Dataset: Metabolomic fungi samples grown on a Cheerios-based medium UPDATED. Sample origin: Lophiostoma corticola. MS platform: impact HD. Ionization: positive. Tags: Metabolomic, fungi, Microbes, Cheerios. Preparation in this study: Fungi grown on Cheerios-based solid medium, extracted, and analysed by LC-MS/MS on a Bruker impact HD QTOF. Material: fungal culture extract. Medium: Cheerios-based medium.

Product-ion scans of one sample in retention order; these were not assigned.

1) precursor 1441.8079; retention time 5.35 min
strong (>30%): 346.1783 445.2441 841.4818 1082.6232
medium (5-30%): 123.0400 184.0737 312.1300 312.1959 318.1813 397.2440 446.2493 447.2462 468.2840 469.2877 539.3230 540.3343 638.3916 640.4010 671.3708 756.4354 757.4357 842.4841 912.5270 913.5268 983.5511 984.5563 1083.6184 1084.6361
weak (<5%): 383.1697 383.2336 398.2400 483.2312 541.3265 758.4325

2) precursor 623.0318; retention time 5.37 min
strong (>30%): 540.0070 558.0148 623.0313
medium (5-30%): 123.0417 217.1016 289.9445 331.9528 351.9551 391.9740 393.9711 413.9744 415.9693 455.9861 457.9830 465.2061 475.9911 477.9881 541.0093
weak (<5%): 123.0816 125.9907 209.0768 309.9476 353.9498 466.2083 559.0203

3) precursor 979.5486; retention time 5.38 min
strong (>30%): 334.1775 346.1777 360.1921 445.2425
medium (5-30%): 99.0450 123.0433 123.0793 137.0581 161.0951 177.0885 197.0781 199.1073 231.1499 259.1451 261.1360 319.1819 335.1817 361.1960 397.2441 399.2057 446.2516 457.2416 459.2623 489.2298 516.2836 517.2938 539.3193 542.2964 556.3225 571.2621 624.3765 638.3777 756.4391 841.4827 842.4971 977.5074

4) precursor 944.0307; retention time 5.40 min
strong (>30%): 277.1551 346.1772 445.2451 624.3715
medium (5-30%): 199.1082 261.1242 278.1587 318.1807 347.1786 360.1920 361.1960 397.2451 446.2489 457.2451 459.2607 468.2806 539.3190 542.2975 625.3741 756.4292 841.4808 842.4839
weak (<5%): 84.0811 120.0808 312.1916 398.2476 460.2614 540.3182 543.2990 587.3200 588.3203 626.3765 672.3717 757.4335 912.5177 913.5231

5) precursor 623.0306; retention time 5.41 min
strong (>30%): 540.0062 623.0323
medium (5-30%): 289.9427 331.9514 351.9576 393.9709 413.9753 415.9736 455.9881 475.9928 477.9887 541.0110 558.0167 559.0151
weak (<5%): 123.0417 123.0809 181.0836 269.9362 290.9324 352.9455 394.9730

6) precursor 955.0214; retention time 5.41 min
strong (>30%): 277.1552 346.1773 445.2445 840.4266 841.4313
medium (5-30%): 84.0805 123.0413 181.0846 183.1174 193.0835 195.1064 199.1095 278.1559 312.1935 313.1916 347.1796 360.1941 397.2393 439.1962 446.2523 447.2505 459.2587 481.2424 539.2955 542.3002 543.3006 622.3882 624.3698 756.4413 842.4420 912.5220 913.5322 951.6667 952.4895 953.5000
weak (<5%): 439.2371

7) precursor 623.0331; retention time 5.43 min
strong (>30%): 540.0062 623.0322
medium (5-30%): 331.9536 353.9541 393.9708 413.9750 415.9716 455.9858 475.9923 477.9903 541.0043 558.0137
weak (<5%): 289.9430 351.9592 352.9464 457.9809 478.9856 559.0172

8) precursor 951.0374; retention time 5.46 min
strong (>30%): 277.1548 346.1769 445.2451 638.3873
medium (5-30%): 199.1077 261.1243 278.1576 318.1819 347.1794 360.1926 397.2448 446.2483 459.2610 539.3188 542.2961 543.3000 601.3340 639.3900 756.4313 841.4805 842.4827
weak (<5%): 84.0801 120.0807 312.1913 319.1863 327.2014 361.1931 398.2508 447.2459 457.2467 468.2806 540.3228 686.3869 757.4332 912.5198 913.5226

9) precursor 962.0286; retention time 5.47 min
strong (>30%): 277.1552 334.1758 346.1765 360.1924 445.2459 840.4265
medium (5-30%): 197.0822 199.1058 223.0978 259.1438 278.1582 318.1811 319.1853 335.1753 347.1779 361.1963 381.2496 397.2438 446.2482 447.2476 457.2436 481.2440 516.2817 517.2761 523.3226 542.2983 543.3015 608.3775 609.3730 638.3887 732.3986 825.4843 826.4882 841.4279 842.4293 842.4785

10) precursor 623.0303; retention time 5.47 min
strong (>30%): 540.0067 623.0325
medium (5-30%): 123.0418 331.9525 393.9713 413.9767 415.9747 455.9862 457.9861 475.9906 477.9884 541.0101 558.0144
weak (<5%): 269.9347 287.9460 351.9585 353.9563 395.9607

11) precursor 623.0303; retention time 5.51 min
strong (>30%): 540.0072 623.0316
medium (5-30%): 209.0778 287.9441 331.9530 351.9590 393.9730 413.9799 415.9728 455.9889 475.9950 477.9908 478.9891 541.0100 558.0183
weak (<5%): 289.9408 291.9406 373.9648 457.9847 621.3946

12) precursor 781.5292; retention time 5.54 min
strong (>30%): 184.0731 781.5299
medium (5-30%): 97.0642 99.0424 123.0435 139.0748 177.0791 179.1011 181.0827 185.0751 195.0993 197.0813 209.0774 211.0974 237.1086 251.0846 251.1223 253.1090 253.1486 255.1191 267.1198 291.1581 293.1338 311.1454 323.1521 351.1724 369.1820 381.1836 389.2996 395.1680 397.1866 399.1968 425.2143 427.2343 453.2099 469.2600

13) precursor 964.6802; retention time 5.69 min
strong (>30%): 100.1126 241.1914 328.2230 354.2780 368.2911 425.3146 441.3086 524.3829 568.4080 569.4110 651.4806 964.6840
medium (5-30%): 128.1068 156.1009 195.1010 298.2120 310.2125 329.2277 355.2787 411.2981 412.3003 426.3190 442.3067 467.3554 468.3602 525.3824 611.4141 652.4857 653.4839 724.4940 764.5665 794.5752 851.5913 852.6012 946.6646 947.6638

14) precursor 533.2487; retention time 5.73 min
strong (>30%): 378.1900 396.2000 397.2029 531.3869
medium (5-30%): 123.0411 123.0818 137.0984 181.0828 336.1968 379.1945 398.2072 531.2912
weak (<5%): 95.0845 97.0641 109.0652 111.0799 121.1024 137.0578 139.0751 165.0873 169.0876 175.1458 183.0652 199.1502 211.0974 237.1064 255.1243 271.1112 277.1791 279.1236 347.2598 362.2147 363.2051 380.1966 473.3319 515.3657

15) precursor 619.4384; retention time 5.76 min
strong (>30%): 540.0063 619.4391
medium (5-30%): 331.9561 351.9609 362.1528 380.1657 393.9700 413.9741 415.9696 455.9864 475.9927 477.9900 541.0114 558.0140
weak (<5%): 99.0440 109.1025 123.0418 123.0785 125.9915 153.0918 161.0956 168.0002 195.0998 197.0791 255.1175 267.1224 290.9216 291.9420 329.1581 333.9513 363.1607 381.1680 388.2436 391.9762 457.9927 617.4030

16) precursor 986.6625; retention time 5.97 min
strong (>30%): 986.6617
weak (<5%): 123.0404 123.0810 137.0562 181.0847 253.1024 255.1206 281.1353 483.2483 511.3157 517.2671 984.6801

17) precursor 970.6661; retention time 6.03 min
strong (>30%): 970.6669
weak (<5%): 123.0408 123.0801 195.0979 197.0778 253.1068

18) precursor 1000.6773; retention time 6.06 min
strong (>30%): 1000.6778
weak (<5%): 100.1111 123.0412 123.0801 137.0559 139.0757 209.0781 241.1944 368.2904 369.2917 397.1863 425.3167 517.8130 586.3973 587.4039 634.3987 666.5070

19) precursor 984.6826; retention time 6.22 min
strong (>30%): 984.6838
medium (5-30%): 97.0641 123.0395 169.0814 181.0846 197.0831 237.1108 255.1210 313.1614 459.2180 671.4229
weak (<5%): 101.0584 137.0578 139.0724 151.1448 178.0940 195.1010 209.0788 209.1204 221.1163 223.1001 236.1372 251.1256 263.1216 269.1360 281.1364 293.1407 311.1443 455.1776 489.2330 497.2284 499.2351 533.2512 552.2733 622.3875 635.3860

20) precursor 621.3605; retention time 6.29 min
strong (>30%): 540.0059 621.3625
medium (5-30%): 331.9536 393.9702 413.9756 415.9748 455.9864 475.9954 477.9906 541.0046 558.0178 619.4384
weak (<5%): 109.1018 121.0624 122.0955 123.0402 137.0603 137.0977 139.0753 181.0858 197.0804 211.0929 289.9423 295.1548 311.9484 329.1558 335.1890 351.9621 353.9514 395.9702 457.9859 478.9854 519.2977 521.3070 522.3102 565.2943

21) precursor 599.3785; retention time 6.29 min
strong (>30%): 230.1178 232.1335 276.1234 294.1348 304.1183 322.1294 331.1550
medium (5-30%): 123.0415 169.0487 181.0817 195.1008 204.1370 209.0773 229.0881 233.1366 247.0974 248.1306 257.0823 258.1093 260.1288 275.0918 277.1258 278.1364 295.1188 295.1457 302.1031 303.1595 305.1224 313.1574 323.1310 332.1571 332.1837 349.1693 378.1912 379.1920 548.3177

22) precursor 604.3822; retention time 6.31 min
strong (>30%): 604.3822
medium (5-30%): 548.3192 602.3659
weak (<5%): 474.2462 546.3027 547.3093 549.3238

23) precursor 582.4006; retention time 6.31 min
strong (>30%): 230.1178 232.1343 276.1230 302.1039 322.1290
medium (5-30%): 123.0411 136.0768 169.0503 179.0340 202.1227 203.1105 204.1380 228.0993 231.1207 233.1374 248.1276 258.1122 260.0914 260.1292 274.1068 277.1271 278.1364 294.1344 295.1435 303.1055 304.1183 305.1199 320.1131 323.1397 332.1869 376.1756 378.1913
weak (<5%): 141.0538 151.0378 251.1313 279.1258

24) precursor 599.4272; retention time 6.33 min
strong (>30%): 123.0411 181.0837 209.0770 230.1171 276.1240 295.1509 302.1018 546.3028
medium (5-30%): 122.0977 123.0812 125.0209 137.0565 179.1032 183.0657 193.0838 197.0791 221.1125 237.1110 239.1264 251.1007 253.1043 255.1197 265.1053 267.1228 295.1147 311.1519 322.1296 323.1516 329.1568 332.1837 337.1597 341.1597 353.1739 502.3141 528.2963 599.4292

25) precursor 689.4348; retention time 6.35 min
strong (>30%): 689.4360
medium (5-30%): 123.0421 123.0795 137.0571 195.0977 197.0775 209.0789 251.1051 255.1196 279.1034 307.0953 313.1609 325.1748 329.1580 341.1583 353.1778 381.1744 385.1813
weak (<5%): 139.0763 181.0799 183.0629 253.1043 261.0930 265.0903 283.1169 295.1550 337.2047 355.1785 369.1918 383.1685 387.2050 472.2719 546.3455 633.3691 687.4678 687.5236

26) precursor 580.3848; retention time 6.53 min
strong (>30%): 580.3857
medium (5-30%): 123.0418 123.0814 181.0854 195.1001 202.1234 209.0773 228.1015 237.1089 279.1191 302.1740 306.1707 323.1471 330.1705 348.1808 362.2328 376.2508 404.2419 405.2427 478.3193 524.3246
weak (<5%): 97.0628 179.0709 193.0836 223.0939 246.1113 274.1110 277.1442 295.1127 295.1524 304.1846 321.1690 331.1733 337.1721 363.2357 479.3181

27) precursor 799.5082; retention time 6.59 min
strong (>30%): 407.2401 799.5072
medium (5-30%): 137.0571 255.1198 279.1570 408.2483 488.2972 489.3057 663.4070 664.4153
weak (<5%): 121.0608 123.0408 123.0808 151.0723 164.0790 181.0815 195.0999 197.0759 209.0779 211.0939 219.1237 237.1111 251.1234 253.1021 267.1208 295.1519 309.1299 341.1599 360.2156 385.1837 397.1827 415.1940 423.2065 427.2261 439.2321 443.2241

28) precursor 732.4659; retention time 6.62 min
strong (>30%): 732.4657
medium (5-30%): 730.4510
weak (<5%): 602.3303 676.4033 677.4069

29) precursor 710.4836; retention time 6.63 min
strong (>30%): 284.1280 286.1446 302.1383 330.1345 348.1441 376.1388 386.1956 394.1506 404.2063
medium (5-30%): 256.1333 258.1489 260.1275 274.1427 276.1590 285.1298 287.1448 303.1413 304.1537 312.1233 313.1266 314.1400 320.1503 331.1381 332.1482 349.1467 358.1273 358.2020 366.1599 374.1241 377.1444 387.1991 395.1591 405.2119 450.2126 460.2699 506.2744

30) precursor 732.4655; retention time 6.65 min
strong (>30%): 730.4497 732.4648
medium (5-30%): 676.4016
weak (<5%): 602.3292 674.3881 675.3896 677.4061

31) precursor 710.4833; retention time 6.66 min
strong (>30%): 284.1282 286.1460 302.1382 328.1182 330.1342 348.1445 358.2034 374.1228 376.1387 386.1951
medium (5-30%): 123.0419 123.0790 137.0575 179.0363 181.0839 195.1005 237.1111 255.1194 256.1346 260.0931 285.1320 300.1220 303.1361 312.1224 314.1393 331.1395 346.1247 356.1865 358.1262 384.1834 387.1985 394.1468 402.1899 404.2117 460.2720 506.3497

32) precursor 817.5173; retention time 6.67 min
strong (>30%): 817.5188
medium (5-30%): 123.0414 137.0567 181.0839 197.0766 209.0798 237.1082 253.1030 255.1206 367.1827 399.2003 455.2296
weak (<5%): 123.0804 163.0696 183.0636 195.0989 211.0942 235.1283 251.1254 267.1228 281.1377 325.1599 365.1932 387.1989 425.2171 427.1963 427.2316 441.2065 443.2239 453.2084 455.2021 457.2084 459.2221 558.3770 761.4576 815.5200

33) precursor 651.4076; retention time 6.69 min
strong (>30%): 649.3951 651.4066
medium (5-30%): 122.0949 123.0416 123.0801 137.0578 165.0918 179.0692 181.0848 195.0998 207.0976 209.0797 223.0951 235.1299 237.1086 253.1045 265.1050 269.1371 279.1158 284.1502 295.1537 307.1504 309.1307 311.1472 313.1631 323.1510 329.1606 335.2226 337.1633 341.1576 351.1443 351.1816 381.1895 590.3998 595.3476 648.4402

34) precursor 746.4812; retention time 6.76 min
strong (>30%): 744.4654 746.4804
medium (5-30%): 123.0409 195.0996 209.0782 255.1216 357.1509 690.4148
weak (<5%): 137.0566 181.0824 197.0777 223.0948 237.1122 253.1027 253.1411 267.1192 269.1395 277.1526 283.1161 295.1511 311.1458 318.1718 353.1597 353.1945 354.1704 355.1745 355.2090 355.2845 357.1900 359.1613 413.2679 684.4496 685.4702 686.4805 688.4010 689.4136

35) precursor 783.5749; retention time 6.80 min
strong (>30%): 123.0420 184.0736 197.0801 393.2980 413.2667
medium (5-30%): 123.0816 137.0544 139.0756 181.0823 183.0632 193.0811 195.0993 209.0785 211.0956 221.0791 221.1164 223.0980 235.1300 237.1105 251.1257 255.1201 267.1212 295.1542 307.1503 311.1452 313.1612 329.1542 353.1612 367.1718 369.1506 385.1855 391.2794 407.2390 409.2205 425.2107 441.2087

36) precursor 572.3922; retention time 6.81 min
strong (>30%): 572.3925
medium (5-30%): 202.1231 248.1279 266.1383 288.1216 400.2463 460.2692 461.2711 512.3719 513.3778
weak (<5%): 121.0617 123.0421 137.0578 164.0795 165.0490 175.1111 181.0850 195.1002 197.0790 203.1251 209.0789 220.1339 223.0945 230.1192 237.1102 249.1312 253.1036 255.1203 267.1403 295.1513 313.1640 317.1749 329.1578 348.1429 401.2477 515.4506

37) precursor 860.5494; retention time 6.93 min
strong (>30%): 860.5494
medium (5-30%): 858.5332
weak (<5%): 804.4860 805.4891

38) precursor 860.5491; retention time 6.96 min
strong (>30%): 860.5489
medium (5-30%): 858.5319
weak (<5%): 123.0419 137.0578 255.1216 802.4757 804.4868 805.4913

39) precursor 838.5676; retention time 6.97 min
strong (>30%): 338.1383 356.1494 384.1447 402.1553 420.1645 448.1606 458.2189 514.2801
medium (5-30%): 137.0569 310.1432 328.1549 339.1429 340.1543 357.1521 374.1609 382.1276 385.1455 400.1435 403.1540 412.2138 430.1490 430.2201 440.2067 441.2104 449.1650 459.2212 476.2300 486.2828 504.2244 505.2274 515.2794 532.2907 533.2930 560.2864 588.3550 634.3641

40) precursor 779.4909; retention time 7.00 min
strong (>30%): 777.4764 779.4910
medium (5-30%): 184.0744
weak (<5%): 123.0408 209.0780 223.0954 267.1213 269.1381 295.1171 329.1523 385.1862 403.1996 415.1969 721.4124 722.4169 723.4316 724.4367 776.5207 777.3625
